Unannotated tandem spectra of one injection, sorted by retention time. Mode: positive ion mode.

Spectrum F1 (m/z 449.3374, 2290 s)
* 99.049 / 38
* 140.118 / 145
* 153.112 / 57
* 163.171 / 47
* 211.203 / 48
* 221.020 / 33
* 255.283 / 42
* 265.332 / 42
* 301.271 / 34
* 333.840 / 36
* 348.833 / 33
* 361.301 / 48
* 362.375 / 34
* 365.328 / 114
* 368.246 / 44
* 375.418 / 34
* 384.860 / 83
* 385.470 / 50
* 389.349 / 176
* 390.137 / 45
* 392.470 / 160
* 393.357 / 57
* 404.668 / 100
* 406.453 / 72
* 407.394 / 41
* 431.477 / 999
* 432.654 / 153
* 433.512 / 42

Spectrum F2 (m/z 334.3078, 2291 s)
* 112.048 / 107
* 133.119 / 106
* 152.169 / 202
* 153.039 / 69
* 157.109 / 81
* 165.966 / 114
* 173.991 / 81
* 182.937 / 103
* 202.257 / 107
* 203.085 / 389
* 241.874 / 85
* 247.217 / 152
* 250.131 / 191
* 274.244 / 297
* 276.326 / 171
* 290.111 / 171
* 298.157 / 144
* 307.941 / 84
* 308.919 / 78
* 316.347 / 999
* 317.326 / 631
* 318.171 / 221

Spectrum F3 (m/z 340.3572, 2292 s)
* 97.107 / 109
* 111.147 / 78
* 125.074 / 84
* 177.144 / 56
* 199.191 / 56
* 207.208 / 69
* 209.189 / 49
* 224.053 / 99
* 226.242 / 69
* 230.168 / 89
* 234.228 / 89
* 255.111 / 119
* 273.132 / 77
* 280.049 / 205
* 281.279 / 519
* 282.870 / 308
* 284.319 / 264
* 295.998 / 266
* 312.388 / 665
* 323.346 / 999

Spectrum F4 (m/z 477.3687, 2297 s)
* 150.102 / 38
* 227.273 / 71
* 244.172 / 87
* 285.284 / 63
* 334.976 / 61
* 356.089 / 40
* 371.029 / 124
* 383.183 / 56
* 392.113 / 104
* 395.441 / 47
* 403.390 / 81
* 415.372 / 71
* 417.492 / 109
* 418.511 / 79
* 420.480 / 91
* 421.393 / 174
* 426.727 / 43
* 431.390 / 161
* 432.957 / 165
* 433.780 / 83
* 435.367 / 62
* 436.040 / 43
* 442.668 / 48
* 449.884 / 40
* 451.094 / 59
* 454.231 / 106
* 459.458 / 999
* 460.415 / 820

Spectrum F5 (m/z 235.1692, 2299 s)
* 96.902 / 10
* 104.026 / 12
* 109.069 / 27
* 112.926 / 16
* 118.032 / 999
* 148.132 / 39
* 149.173 / 35
* 161.124 / 18
* 175.078 / 27
* 179.084 / 152
* 189.937 / 13
* 191.184 / 19
* 193.178 / 37
* 217.209 / 233
* 218.231 / 19

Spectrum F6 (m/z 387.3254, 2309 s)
* 131.019 / 28
* 137.075 / 19
* 147.178 / 17
* 159.022 / 34
* 173.077 / 109
* 177.971 / 16
* 183.061 / 18
* 189.208 / 22
* 195.244 / 23
* 201.041 / 999
* 202.192 / 29
* 203.229 / 31
* 219.209 / 41
* 237.195 / 20
* 241.964 / 20
* 253.054 / 34
* 270.330 / 21
* 281.128 / 16
* 302.934 / 19
* 305.087 / 21
* 328.025 / 23
* 329.242 / 27
* 331.260 / 18
* 351.107 / 65
* 359.444 / 16
* 369.223 / 333
* 370.360 / 86
* 378.307 / 18

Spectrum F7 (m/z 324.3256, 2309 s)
* 128.953 / 12
* 153.124 / 7
* 161.845 / 8
* 171.041 / 7
* 222.977 / 12
* 223.978 / 9
* 227.976 / 7
* 264.986 / 28
* 265.988 / 24
* 268.169 / 12
* 268.718 / 7
* 324.326 / 999

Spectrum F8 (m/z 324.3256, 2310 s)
* 83.067 / 189
* 107.009 / 119
* 108.906 / 146
* 126.084 / 178
* 129.072 / 198
* 139.181 / 184
* 141.856 / 149
* 153.181 / 273
* 166.130 / 187
* 184.193 / 230
* 211.157 / 134
* 212.234 / 595
* 214.061 / 197
* 240.255 / 129
* 254.241 / 193
* 260.326 / 178
* 264.182 / 322
* 265.152 / 662
* 266.290 / 137
* 268.281 / 427
* 269.196 / 553
* 277.219 / 205
* 281.070 / 332
* 282.231 / 167
* 288.135 / 471
* 306.332 / 999
* 307.288 / 935
* 308.171 / 472

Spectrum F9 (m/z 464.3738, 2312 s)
* 275.194 / 12
* 379.089 / 24
* 382.384 / 19
* 404.328 / 48
* 405.321 / 17
* 417.775 / 13
* 419.360 / 999
* 420.242 / 10
* 422.362 / 15
* 446.517 / 103
* 447.458 / 368

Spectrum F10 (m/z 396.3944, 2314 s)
* 109.069 / 67
* 125.030 / 75
* 130.059 / 61
* 137.108 / 108
* 220.167 / 57
* 229.097 / 76
* 249.301 / 62
* 255.022 / 59
* 268.144 / 83
* 272.096 / 68
* 292.199 / 71
* 309.118 / 86
* 311.200 / 192
* 312.040 / 115
* 321.073 / 62
* 322.286 / 57
* 323.363 / 63
* 331.367 / 62
* 333.183 / 52
* 336.346 / 76
* 350.294 / 168
* 360.346 / 123
* 361.042 / 55
* 362.108 / 85
* 368.352 / 89
* 369.927 / 72
* 378.351 / 999
* 379.279 / 559

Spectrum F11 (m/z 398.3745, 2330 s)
* 128.060 / 368
* 139.151 / 104
* 166.121 / 65
* 199.172 / 75
* 211.158 / 76
* 223.279 / 157
* 227.042 / 75
* 240.174 / 72
* 255.261 / 75
* 271.337 / 65
* 292.140 / 56
* 299.247 / 909
* 313.033 / 134
* 317.355 / 103
* 321.275 / 122
* 324.347 / 97
* 332.396 / 206
* 335.245 / 86
* 336.363 / 77
* 340.295 / 353
* 341.267 / 68
* 353.378 / 71
* 356.338 / 66
* 362.422 / 97
* 363.687 / 109
* 380.419 / 999
* 381.336 / 810
* 382.203 / 139

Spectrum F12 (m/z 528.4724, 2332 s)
* 189.107 / 60
* 205.239 / 98
* 290.206 / 75
* 303.273 / 90
* 305.107 / 84
* 337.420 / 57
* 349.328 / 78
* 353.366 / 74
* 371.187 / 61
* 373.354 / 80
* 385.676 / 60
* 396.481 / 59
* 424.730 / 93
* 432.528 / 81
* 443.173 / 171
* 447.254 / 72
* 454.418 / 62
* 465.318 / 58
* 468.499 / 195
* 473.337 / 182
* 483.549 / 214
* 484.687 / 135
* 492.395 / 124
* 493.439 / 126
* 497.098 / 154
* 510.414 / 617
* 511.497 / 999
* 519.584 / 64

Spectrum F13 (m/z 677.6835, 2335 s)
* 184.157 / 59
* 253.037 / 34
* 322.374 / 18
* 327.263 / 14
* 339.377 / 999
* 340.367 / 539
* 341.150 / 16
* 445.449 / 14
* 495.330 / 29
* 535.314 / 35
* 553.702 / 12
* 563.854 / 14
* 573.630 / 13
* 577.777 / 19
* 592.360 / 27
* 594.431 / 23
* 602.391 / 15
* 615.776 / 27
* 617.544 / 37
* 618.510 / 16
* 619.387 / 46
* 621.515 / 18
* 633.431 / 40
* 646.479 / 12
* 650.952 / 19
* 659.401 / 35
* 660.687 / 47
* 661.648 / 112

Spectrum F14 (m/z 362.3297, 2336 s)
* 85.982 / 97
* 95.101 / 67
* 123.121 / 79
* 124.017 / 199
* 135.998 / 86
* 149.079 / 100
* 150.954 / 75
* 153.018 / 156
* 165.003 / 138
* 189.173 / 77
* 200.252 / 62
* 204.076 / 200
* 217.212 / 138
* 229.062 / 68
* 250.960 / 72
* 285.232 / 127
* 292.242 / 71
* 302.760 / 176
* 306.135 / 199
* 307.226 / 140
* 307.925 / 101
* 315.187 / 101
* 316.020 / 141
* 317.345 / 107
* 318.341 / 208
* 334.687 / 79
* 344.423 / 999
* 345.267 / 310

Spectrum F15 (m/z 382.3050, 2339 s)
* 96.020 / 56
* 134.902 / 50
* 144.020 / 51
* 168.101 / 48
* 178.117 / 52
* 190.109 / 58
* 195.047 / 114
* 216.258 / 52
* 225.192 / 89
* 239.208 / 58
* 251.177 / 83
* 270.340 / 63
* 292.234 / 46
* 296.339 / 47
* 311.295 / 68
* 321.104 / 103
* 322.241 / 98
* 323.321 / 61
* 325.199 / 58
* 335.277 / 86
* 336.288 / 89
* 337.281 / 98
* 339.164 / 120
* 348.380 / 76
* 361.179 / 109
* 364.380 / 999
* 365.313 / 336
* 366.145 / 46

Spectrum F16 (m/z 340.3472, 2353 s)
* 83.067 / 18
* 95.063 / 22
* 97.098 / 20
* 107.105 / 33
* 111.101 / 23
* 122.077 / 46
* 126.108 / 21
* 138.094 / 14
* 151.168 / 37
* 152.187 / 16
* 164.203 / 49
* 165.042 / 15
* 172.113 / 21
* 176.102 / 15
* 178.129 / 45
* 220.279 / 15
* 224.265 / 18
* 227.146 / 25
* 228.265 / 21
* 242.304 / 22
* 248.283 / 16
* 269.328 / 27
* 295.208 / 15
* 297.156 / 17
* 298.349 / 32
* 322.392 / 298
* 323.342 / 999
* 325.087 / 20

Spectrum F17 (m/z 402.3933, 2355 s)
* 97.097 / 314
* 99.050 / 245
* 111.071 / 64
* 115.004 / 999
* 125.070 / 123
* 127.167 / 114
* 179.185 / 61
* 191.048 / 84
* 210.968 / 75
* 283.273 / 771
* 297.368 / 98
* 306.294 / 62
* 307.243 / 71
* 311.356 / 117
* 317.184 / 151
* 329.389 / 123
* 342.173 / 165
* 343.196 / 79
* 347.297 / 71
* 353.393 / 68
* 356.261 / 130
* 357.318 / 94
* 358.376 / 87
* 359.161 / 67
* 367.169 / 64
* 375.376 / 69
* 384.309 / 619
* 385.390 / 990

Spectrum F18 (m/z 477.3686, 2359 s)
* 177.195 / 31
* 254.161 / 34
* 307.742 / 33
* 309.053 / 36
* 321.664 / 36
* 335.391 / 37
* 347.427 / 31
* 361.189 / 33
* 361.924 / 38
* 365.360 / 51
* 390.661 / 43
* 392.422 / 110
* 393.137 / 62
* 401.345 / 38
* 408.361 / 32
* 413.985 / 34
* 417.297 / 119
* 419.153 / 56
* 433.229 / 39
* 434.280 / 107
* 441.370 / 91
* 450.717 / 40
* 452.360 / 40
* 458.483 / 90
* 459.476 / 999
* 460.370 / 360
* 461.396 / 57
* 469.041 / 133

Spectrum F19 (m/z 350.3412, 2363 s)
* 80.982 / 372
* 86.075 / 314
* 113.124 / 69
* 123.081 / 184
* 154.022 / 154
* 165.192 / 66
* 177.177 / 154
* 194.124 / 179
* 195.094 / 106
* 210.198 / 107
* 226.183 / 73
* 239.254 / 74
* 249.185 / 149
* 266.111 / 86
* 267.165 / 125
* 270.187 / 153
* 283.323 / 76
* 289.004 / 108
* 291.142 / 168
* 291.911 / 99
* 306.326 / 67
* 308.713 / 149
* 309.342 / 196
* 314.273 / 138
* 315.331 / 101
* 322.002 / 121
* 332.410 / 999
* 333.372 / 333

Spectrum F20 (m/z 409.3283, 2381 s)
* 95.009 / 219
* 109.103 / 239
* 111.078 / 402
* 125.079 / 353
* 137.101 / 239
* 139.114 / 288
* 141.111 / 317
* 143.137 / 259
* 151.142 / 712
* 153.135 / 271
* 164.836 / 244
* 179.209 / 237
* 181.194 / 353
* 191.232 / 209
* 201.253 / 277
* 225.281 / 472
* 231.148 / 212
* 281.326 / 433
* 292.833 / 228
* 307.382 / 197
* 323.690 / 212
* 325.326 / 387
* 337.232 / 256
* 349.213 / 999
* 351.292 / 441
* 374.329 / 331
* 390.799 / 517
* 392.418 / 607

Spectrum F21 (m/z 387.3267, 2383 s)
* 135.033 / 16
* 151.123 / 17
* 173.091 / 44
* 187.172 / 10
* 201.160 / 786
* 202.166 / 24
* 215.077 / 11
* 219.209 / 78
* 302.208 / 13
* 313.239 / 14
* 327.286 / 42
* 329.188 / 29
* 331.230 / 12
* 341.393 / 17
* 343.162 / 36
* 345.218 / 23
* 360.942 / 17
* 369.423 / 999
* 370.456 / 37

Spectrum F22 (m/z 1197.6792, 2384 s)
* 336.116 / 103
* 872.709 / 12
* 884.713 / 513
* 1179.772 / 999

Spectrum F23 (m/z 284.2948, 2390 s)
* 81.062 / 109
* 84.117 / 283
* 97.086 / 148
* 98.059 / 120
* 100.089 / 108
* 127.109 / 105
* 134.026 / 90
* 135.129 / 98
* 144.961 / 116
* 161.147 / 88
* 166.117 / 128
* 178.084 / 88
* 185.144 / 130
* 198.969 / 124
* 214.258 / 207
* 222.940 / 137
* 224.119 / 180
* 225.195 / 132
* 226.994 / 114
* 227.941 / 151
* 237.129 / 87
* 239.146 / 923
* 241.991 / 217
* 252.265 / 206
* 256.197 / 144
* 266.230 / 999
* 267.186 / 553
* 275.848 / 86

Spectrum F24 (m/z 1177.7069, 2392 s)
* 884.697 / 162
* 885.804 / 401
* 886.694 / 999
* 887.328 / 45
* 1159.805 / 49

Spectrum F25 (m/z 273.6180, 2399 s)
* 99.970 / 491
* 147.152 / 265
* 151.957 / 146
* 156.163 / 204
* 157.156 / 248
* 162.072 / 357
* 167.046 / 593
* 168.169 / 159
* 178.125 / 130
* 179.167 / 471
* 189.179 / 366
* 197.195 / 558
* 203.234 / 346
* 213.140 / 384
* 214.100 / 701
* 215.023 / 831
* 216.251 / 124
* 217.084 / 197
* 226.200 / 533
* 232.167 / 422
* 237.271 / 97
* 238.167 / 457
* 239.181 / 917
* 240.053 / 428
* 245.161 / 262
* 255.251 / 646
* 256.129 / 603
* 257.325 / 999

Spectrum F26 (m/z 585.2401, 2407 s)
* 123.138 / 13
* 211.213 / 244
* 340.108 / 113
* 527.133 / 15
* 539.502 / 15
* 541.253 / 12
* 565.587 / 10
* 566.650 / 44
* 568.183 / 999
* 576.670 / 20

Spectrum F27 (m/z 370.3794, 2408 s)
* 111.077 / 30
* 128.942 / 95
* 133.171 / 16
* 147.126 / 141
* 189.205 / 12
* 191.220 / 14
* 192.189 / 17
* 221.219 / 13
* 241.244 / 163
* 245.199 / 27
* 259.225 / 370
* 260.197 / 28
* 281.176 / 42
* 283.191 / 174
* 285.923 / 23
* 287.152 / 33
* 291.028 / 12
* 300.043 / 14
* 301.137 / 31
* 311.232 / 83
* 312.211 / 19
* 313.248 / 23
* 325.360 / 27
* 326.407 / 336
* 339.266 / 21
* 353.436 / 999
* 355.105 / 600
* 362.936 / 46

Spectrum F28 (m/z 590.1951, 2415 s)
* 207.080 / 69
* 235.125 / 52
* 257.213 / 57
* 265.166 / 62
* 307.207 / 49
* 317.337 / 62
* 323.326 / 53
* 355.255 / 55
* 443.365 / 60
* 445.377 / 80
* 447.220 / 72
* 449.527 / 46
* 471.178 / 46
* 480.693 / 42
* 489.203 / 69
* 491.581 / 51
* 513.611 / 121
* 528.825 / 184
* 532.300 / 113
* 545.363 / 195
* 546.993 / 132
* 547.818 / 66
* 551.604 / 52
* 553.501 / 44
* 571.573 / 269
* 572.578 / 753
* 573.499 / 999
* 581.712 / 152

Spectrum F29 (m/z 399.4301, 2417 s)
* 111.069 / 39
* 128.976 / 102
* 163.163 / 17
* 199.012 / 196
* 218.111 / 29
* 231.234 / 65
* 236.105 / 18
* 245.248 / 17
* 255.146 / 479
* 259.294 / 27
* 273.261 / 131
* 296.321 / 79
* 299.142 / 999
* 300.221 / 27
* 310.692 / 18
* 311.315 / 97
* 313.990 / 28
* 315.108 / 51
* 317.342 / 19
* 338.036 / 17
* 339.263 / 23
* 341.246 / 20
* 343.319 / 42
* 355.388 / 29
* 357.010 / 19
* 381.310 / 326
* 382.415 / 105
* 391.436 / 18

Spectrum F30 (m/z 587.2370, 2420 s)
* 211.173 / 153
* 212.242 / 34
* 294.986 / 14
* 340.171 / 63
* 341.094 / 27
* 342.082 / 107
* 345.338 / 11
* 412.459 / 14
* 441.535 / 13
* 493.445 / 16
* 500.505 / 38
* 503.427 / 14
* 527.445 / 14
* 530.766 / 12
* 541.666 / 24
* 543.273 / 15
* 551.533 / 12
* 567.477 / 23
* 569.403 / 275
* 570.298 / 999

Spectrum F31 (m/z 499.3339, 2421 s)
* 387.208 / 129
* 443.271 / 999
* 499.333 / 149

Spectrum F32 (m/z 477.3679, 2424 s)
* 102.124 / 73
* 111.101 / 75
* 123.051 / 65
* 137.007 / 60
* 151.056 / 66
* 207.107 / 81
* 280.949 / 72
* 313.260 / 66
* 330.098 / 53
* 365.219 / 64
* 389.674 / 103
* 391.423 / 73
* 403.321 / 97
* 415.464 / 105
* 417.187 / 87
* 418.335 / 54
* 419.428 / 88
* 420.425 / 91
* 421.463 / 100
* 431.473 / 154
* 435.433 / 85
* 441.293 / 63
* 442.480 / 74
* 446.547 / 117
* 458.496 / 124
* 459.496 / 999
* 460.436 / 622
* 468.788 / 268

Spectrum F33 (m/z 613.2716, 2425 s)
* 185.220 / 102
* 228.182 / 95
* 269.122 / 102
* 311.259 / 94
* 356.051 / 157
* 357.138 / 158
* 358.257 / 422
* 394.342 / 110
* 495.487 / 99
* 497.511 / 206
* 511.432 / 115
* 525.531 / 110
* 526.152 / 93
* 528.196 / 95
* 539.480 / 178
* 549.996 / 116
* 551.301 / 102
* 553.655 / 118
* 555.478 / 139
* 556.213 / 145
* 559.794 / 92
* 567.587 / 216
* 568.528 / 140
* 569.206 / 97
* 577.376 / 137
* 595.414 / 999
* 596.513 / 225
* 604.971 / 172

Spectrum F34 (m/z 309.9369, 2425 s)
* 95.085 / 565
* 112.149 / 525
* 122.887 / 501
* 128.953 / 999
* 174.212 / 514
* 219.079 / 500
* 231.192 / 593

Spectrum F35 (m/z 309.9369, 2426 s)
* 83.063 / 186
* 95.087 / 234
* 105.093 / 144
* 108.929 / 146
* 111.068 / 195
* 165.025 / 159
* 166.070 / 157
* 180.212 / 369
* 181.084 / 285
* 197.085 / 133
* 198.036 / 152
* 201.827 / 184
* 205.083 / 293
* 209.113 / 174
* 212.172 / 263
* 218.148 / 141
* 226.102 / 387
* 232.155 / 135
* 239.075 / 272
* 245.188 / 253
* 250.189 / 831
* 262.171 / 142
* 263.177 / 145
* 268.188 / 224
* 275.285 / 999
* 291.298 / 309
* 292.169 / 990
* 293.263 / 592

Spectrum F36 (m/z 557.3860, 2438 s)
* 181.145 / 63
* 269.045 / 102
* 309.225 / 59
* 343.167 / 57
* 357.370 / 67
* 411.378 / 100
* 427.457 / 81
* 431.434 / 61
* 438.270 / 75
* 441.286 / 61
* 452.451 / 59
* 457.242 / 85
* 459.556 / 66
* 465.302 / 78
* 469.484 / 59
* 472.137 / 106
* 473.042 / 139
* 497.236 / 116
* 499.282 / 206
* 501.600 / 208
* 505.413 / 57
* 513.112 / 113
* 514.199 / 68
* 526.379 / 60
* 538.757 / 227
* 539.554 / 855
* 540.567 / 999
* 549.093 / 413

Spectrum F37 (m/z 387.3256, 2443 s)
* 145.041 / 14
* 149.054 / 22
* 159.042 / 15
* 173.078 / 130
* 175.121 / 27
* 177.123 / 15
* 187.174 / 22
* 201.057 / 999
* 202.105 / 31
* 217.117 / 55
* 219.129 / 91
* 236.877 / 27
* 243.264 / 30
* 255.036 / 23
* 257.230 / 15
* 259.303 / 15
* 284.947 / 17
* 302.157 / 13
* 303.057 / 16
* 327.217 / 45
* 331.166 / 218
* 332.105 / 22
* 340.701 / 14
* 342.213 / 14
* 352.381 / 212
* 369.175 / 151
* 370.303 / 204
* 387.327 / 818

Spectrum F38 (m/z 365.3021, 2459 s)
* 95.085 / 40
* 97.101 / 25
* 109.101 / 37
* 111.115 / 28
* 123.116 / 39
* 128.955 / 30
* 149.067 / 26
* 195.819 / 25
* 207.196 / 24
* 242.058 / 27
* 365.303 / 999

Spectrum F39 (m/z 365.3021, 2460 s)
* 111.076 / 40
* 123.035 / 35
* 149.067 / 61
* 165.216 / 38
* 179.125 / 55
* 201.061 / 34
* 205.189 / 47
* 225.114 / 32
* 235.133 / 39
* 247.123 / 41
* 262.276 / 35
* 279.986 / 43
* 281.272 / 80
* 291.988 / 36
* 295.327 / 52
* 296.331 / 67
* 305.225 / 74
* 309.686 / 49
* 320.238 / 32
* 323.173 / 52
* 323.854 / 35
* 324.679 / 29
* 329.227 / 135
* 330.292 / 81
* 337.339 / 47
* 338.389 / 44
* 347.339 / 999
* 348.322 / 161

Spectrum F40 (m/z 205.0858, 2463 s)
* 95.017 / 119
* 121.109 / 288
* 133.074 / 46
* 147.098 / 57
* 149.063 / 419
* 159.120 / 107
* 163.127 / 365
* 164.000 / 709
* 177.185 / 453
* 187.207 / 999
* 194.950 / 113

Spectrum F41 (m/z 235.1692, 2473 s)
* 109.081 / 29
* 115.131 / 31
* 118.081 / 999
* 133.143 / 64
* 137.157 / 20
* 162.959 / 20
* 173.179 / 44
* 176.957 / 23
* 179.174 / 329
* 193.146 / 180
* 193.947 / 28
* 203.176 / 28
* 207.181 / 111
* 217.221 / 347

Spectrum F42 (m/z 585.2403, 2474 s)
* 148.128 / 37
* 167.109 / 42
* 211.257 / 177
* 261.172 / 41
* 301.173 / 49
* 327.091 / 40
* 340.133 / 203
* 483.361 / 49
* 484.066 / 40
* 486.922 / 71
* 499.442 / 61
* 500.051 / 51
* 501.168 / 41
* 525.486 / 69
* 527.593 / 134
* 529.450 / 63
* 540.872 / 182
* 542.302 / 59
* 549.399 / 87
* 551.615 / 55
* 554.141 / 193
* 559.448 / 92
* 560.542 / 42
* 563.315 / 95
* 566.752 / 387
* 567.697 / 999
* 568.474 / 736
* 577.086 / 43

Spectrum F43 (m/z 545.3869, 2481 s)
* 149.087 / 97
* 154.141 / 82
* 157.207 / 80
* 219.069 / 101
* 256.283 / 110
* 306.188 / 76
* 341.354 / 113
* 399.234 / 120
* 417.501 / 73
* 433.278 / 97
* 444.527 / 125
* 451.297 / 130
* 459.735 / 277
* 461.138 / 83
* 484.897 / 150
* 485.700 / 109
* 487.476 / 140
* 488.493 / 110
* 489.425 / 106
* 500.463 / 487
* 501.306 / 190
* 508.515 / 128
* 509.753 / 121
* 510.383 / 339
* 516.518 / 77
* 518.769 / 112
* 527.396 / 999
* 528.177 / 280

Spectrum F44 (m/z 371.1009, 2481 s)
* 91.057 / 22
* 106.086 / 19
* 128.953 / 27
* 138.992 / 16
* 149.045 / 73
* 182.120 / 16
* 192.116 / 17
* 195.035 / 43
* 266.999 / 354
* 268.265 / 39
* 268.978 / 43
* 271.969 / 16
* 281.051 / 116
* 285.009 / 999
* 299.062 / 101
* 342.372 / 117
* 343.373 / 24
* 352.358 / 51
* 355.069 / 139

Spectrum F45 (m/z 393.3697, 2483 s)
* 109.081 / 62
* 113.121 / 105
* 114.113 / 47
* 149.037 / 262
* 150.033 / 251
* 151.043 / 164
* 154.900 / 48
* 165.139 / 88
* 166.986 / 77
* 167.979 / 72
* 181.126 / 48
* 189.201 / 61
* 193.217 / 50
* 225.119 / 56
* 239.171 / 71
* 263.094 / 68
* 273.238 / 46
* 277.336 / 51
* 279.153 / 46
* 280.133 / 169
* 281.165 / 248
* 309.280 / 67
* 317.374 / 69
* 321.319 / 47
* 333.306 / 68
* 335.200 / 43
* 375.290 / 999
* 376.309 / 358

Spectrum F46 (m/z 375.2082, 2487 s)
* 176.188 / 13
* 189.160 / 11
* 263.215 / 48
* 290.115 / 11
* 291.191 / 14
* 311.857 / 19
* 319.210 / 999
* 320.294 / 81
* 329.384 / 10
* 339.379 / 10
* 357.316 / 67
* 358.224 / 34
* 359.149 / 189

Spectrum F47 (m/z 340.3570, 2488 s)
* 81.092 / 45
* 82.971 / 55
* 95.077 / 80
* 97.128 / 74
* 98.074 / 24
* 109.110 / 35
* 110.009 / 39
* 121.093 / 16
* 123.051 / 40
* 124.104 / 16
* 151.180 / 36
* 166.026 / 22
* 172.918 / 16
* 224.284 / 24
* 250.194 / 126
* 266.279 / 84
* 267.317 / 123
* 268.322 / 474
* 280.345 / 110
* 281.283 / 16
* 284.325 / 999
* 285.041 / 45
* 286.303 / 28
* 298.174 / 30
* 305.342 / 74
* 322.382 / 104
* 323.336 / 148
* 325.026 / 29

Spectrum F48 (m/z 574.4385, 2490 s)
* 265.331 / 323
* 290.759 / 370
* 306.345 / 233
* 339.384 / 594
* 340.416 / 218
* 422.896 / 205
* 427.388 / 507
* 447.452 / 269
* 455.506 / 298
* 461.732 / 211
* 478.225 / 350
* 487.452 / 642
* 489.245 / 369
* 490.282 / 485
* 492.752 / 238
* 514.501 / 417
* 515.463 / 424
* 516.514 / 573
* 526.506 / 366
* 529.895 / 356
* 531.195 / 441
* 538.510 / 467
* 539.359 / 304
* 555.855 / 687
* 556.736 / 999
* 557.549 / 957
* 558.329 / 209
* 565.974 / 224

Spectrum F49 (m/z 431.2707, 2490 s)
* 98.984 / 304
* 128.953 / 30
* 149.023 / 49
* 149.044 / 12
* 156.988 / 12
* 208.952 / 49
* 210.948 / 19
* 263.083 / 59
* 311.293 / 87
* 312.297 / 36
* 319.145 / 399
* 361.024 / 14
* 363.964 / 12
* 375.208 / 999
* 404.015 / 10

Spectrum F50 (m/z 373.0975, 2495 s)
* 102.103 / 30
* 105.115 / 34
* 108.032 / 34
* 161.002 / 32
* 171.160 / 42
* 191.074 / 35
* 266.999 / 62
* 268.995 / 152
* 272.926 / 43
* 285.009 / 124
* 286.010 / 78
* 287.006 / 518
* 357.067 / 999

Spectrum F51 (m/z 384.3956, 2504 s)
* 107.140 / 75
* 117.082 / 104
* 157.083 / 95
* 161.113 / 126
* 166.084 / 74
* 170.148 / 64
* 181.225 / 103
* 226.255 / 74
* 254.253 / 169
* 270.239 / 138
* 271.795 / 175
* 298.986 / 173
* 300.028 / 114
* 302.209 / 77
* 305.197 / 79
* 310.383 / 885
* 323.400 / 604
* 324.128 / 152
* 325.152 / 194
* 326.252 / 233
* 327.294 / 62
* 338.774 / 233
* 339.416 / 238
* 342.359 / 113
* 348.299 / 153
* 356.435 / 115
* 366.399 / 999
* 367.421 / 792

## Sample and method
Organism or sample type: Homo sapiens
Acquired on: LTQ Orbitrap Velos
Treatment: mock infection (no virus)
Material: primary lung fibroblasts
Method: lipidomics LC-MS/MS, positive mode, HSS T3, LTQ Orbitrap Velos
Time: 24 h
Dataset: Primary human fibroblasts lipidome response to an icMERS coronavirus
